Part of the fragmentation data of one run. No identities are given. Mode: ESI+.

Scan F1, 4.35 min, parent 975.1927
* 333.0598;185
* 334.0695;40
* 355.0453;999
* 356.0472;148
* 357.0473;67

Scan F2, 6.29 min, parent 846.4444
* 119.0862;102
* 135.0785;56
* 281.1438;50
* 415.2117;126
* 416.2209;62
* 437.1937;999
* 438.1973;74

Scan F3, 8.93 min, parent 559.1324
* 358.0741;36
* 559.1301;999

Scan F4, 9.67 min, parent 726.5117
* 95.0876;91
* 109.1009;56
* 123.1156;83
* 135.1129;43
* 147.1170;42
* 148.9968;242
* 183.0404;110
* 245.2256;42
* 263.2346;88
* 337.2774;97
* 341.2994;51
* 575.4999;47
* 577.5208;56
* 597.4851;133
* 598.4936;70
* 599.5035;999
* 600.5060;290
* 601.5093;114
* 603.5360;359
* 604.5365;130
* 723.4916;173
* 724.4973;75

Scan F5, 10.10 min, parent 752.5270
* 148.9971;999
* 149.9998;60
* 167.0058;63
* 184.0736;318
* 467.2549;152
* 468.2574;46
* 471.2856;51
* 601.5084;57
* 603.5388;328
* 604.5344;139
* 623.5075;51
* 624.4919;48
* 625.5185;569
* 626.5206;282
* 627.5234;88
* 643.5331;67
* 749.5090;119
* 752.5289;328

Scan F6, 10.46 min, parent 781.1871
* 86.0974;29
* 146.9810;130
* 184.0733;84
* 299.0623;25
* 355.0663;23
* 575.5032;41
* 597.4841;118
* 598.4893;61
* 655.5738;22
* 721.4750;140
* 722.4872;55
* 781.1866;999

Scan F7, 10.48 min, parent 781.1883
* 146.9818;106
* 184.0728;85
* 216.9200;28
* 300.0661;24
* 356.0648;20
* 371.1004;19
* 575.5036;69
* 576.5113;20
* 597.4842;110
* 598.4894;45
* 721.4805;90
* 722.4816;29
* 781.1884;999

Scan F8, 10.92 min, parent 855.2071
* 216.9228;33
* 223.0700;23
* 225.0444;20
* 226.9524;28
* 285.0100;19
* 286.0173;18
* 299.0643;26
* 300.0595;19
* 355.0686;32
* 356.0671;42
* 357.0688;21
* 359.0311;29
* 853.5566;21
* 855.2054;999

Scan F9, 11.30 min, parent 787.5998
* 187.0357;999
* 188.0402;112
* 205.0468;64
* 317.8766;52
* 623.5491;119
* 624.5724;56
* 721.4680;37
* 784.5441;36
* 785.5432;76
* 786.0577;119
* 787.6003;470

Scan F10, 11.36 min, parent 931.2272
* 745.4711;52
* 746.4810;39
* 929.2234;999
* 931.2208;769

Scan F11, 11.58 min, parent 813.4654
* 216.9241;82
* 226.9526;78
* 467.2607;62
* 745.4755;999
* 746.4814;332
* 747.4901;106
* 809.5519;55

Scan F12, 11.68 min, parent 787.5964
* 187.0356;999
* 188.0411;108
* 205.0468;49
* 216.9201;64
* 226.9515;88
* 623.5575;92
* 624.5563;78
* 719.4530;124
* 720.4598;83
* 787.5951;395

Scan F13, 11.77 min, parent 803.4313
* 148.9988;66
* 216.9228;79
* 226.9538;102
* 489.2290;46
* 677.5573;63
* 745.4796;999
* 746.4791;464
* 747.4794;135
* 801.0288;49

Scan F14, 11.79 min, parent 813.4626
* 216.9223;36
* 465.2335;37
* 467.2499;26
* 743.4524;29
* 745.4763;999
* 746.4781;511
* 747.4848;154
* 748.4860;38

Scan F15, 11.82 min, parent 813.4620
* 216.9229;38
* 467.2536;33
* 489.2331;39
* 743.4572;45
* 745.4780;999
* 746.4788;468
* 747.4911;146
* 748.5089;36

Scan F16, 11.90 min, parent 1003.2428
* 299.0586;111
* 301.0606;67
* 355.0720;230
* 356.0720;130
* 357.0680;139
* 360.0393;57
* 361.0247;76
* 371.1040;56
* 373.0969;65
* 429.0947;70
* 745.4775;163
* 746.4802;84
* 1003.2418;999

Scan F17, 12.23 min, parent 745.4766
* 148.9999;20
* 170.9790;63
* 188.9992;15
* 211.0080;11
* 256.7868;10
* 301.2109;74
* 302.2150;24
* 325.2093;43
* 326.2059;16
* 443.2516;37
* 465.2359;47
* 466.2485;18
* 467.2525;86
* 468.2587;24
* 489.2334;120
* 490.2405;24
* 621.4866;16
* 724.8260;12
* 725.1430;21
* 742.9919;12
* 743.4645;16
* 745.4751;999

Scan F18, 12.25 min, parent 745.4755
* 148.9966;40
* 170.9796;59
* 295.8930;19
* 301.2129;82
* 302.2155;28
* 325.2123;52
* 326.2100;15
* 443.2571;43
* 444.2585;12
* 465.2345;47
* 466.2371;17
* 467.2532;109
* 468.2543;17
* 489.2352;89
* 490.2419;23
* 623.4952;13
* 724.8141;23
* 725.1471;33
* 725.4786;17
* 742.9964;14
* 743.4642;26
* 745.4750;999

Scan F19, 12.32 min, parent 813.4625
* 489.2315;29
* 743.4529;34
* 745.4771;999
* 746.4775;417
* 747.4839;139
* 748.4861;27

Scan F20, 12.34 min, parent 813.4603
* 226.9503;51
* 301.2099;36
* 489.2383;54
* 490.2457;29
* 745.4761;999
* 746.4791;561
* 747.4803;117
* 748.4861;32
* 813.4568;28

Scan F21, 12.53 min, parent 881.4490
* 745.4768;999
* 746.4781;619
* 747.4823;134

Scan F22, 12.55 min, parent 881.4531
* 745.4741;999
* 746.4772;295
* 747.4874;118
* 748.4954;47

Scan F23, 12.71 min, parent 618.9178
* 158.9613;298
* 226.9532;302
* 331.9480;280
* 368.9450;288
* 393.9711;464
* 476.9400;277
* 477.9867;503
* 540.0094;639
* 558.0152;435
* 615.5844;999
* 616.5834;536

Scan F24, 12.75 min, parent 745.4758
* 124.9397;11
* 148.9958;26
* 170.9815;55
* 195.9716;14
* 301.2117;73
* 302.2125;22
* 325.2134;67
* 326.2156;16
* 443.2553;42
* 465.2336;54
* 467.2570;102
* 468.2593;23
* 469.2688;12
* 489.2333;93
* 490.2408;26
* 621.4839;15
* 623.4890;12
* 743.4551;25
* 745.4745;999

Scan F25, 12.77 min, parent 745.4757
* 148.9975;35
* 170.9792;59
* 301.2111;95
* 302.2235;15
* 325.2119;45
* 326.2142;17
* 443.2559;40
* 444.2520;15
* 465.2340;66
* 466.2397;16
* 467.2502;86
* 468.2531;23
* 469.2684;15
* 489.2329;99
* 490.2404;26
* 621.4765;16
* 623.4915;13
* 743.0052;17
* 745.4767;999

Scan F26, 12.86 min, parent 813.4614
* 226.9465;25
* 467.2617;48
* 489.2325;35
* 745.4739;999
* 746.4802;654
* 747.4893;211
* 748.4691;34

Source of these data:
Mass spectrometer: maXis
Run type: blank
Method: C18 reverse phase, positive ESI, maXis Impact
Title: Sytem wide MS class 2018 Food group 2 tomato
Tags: tomato, food, GFOP
Accession: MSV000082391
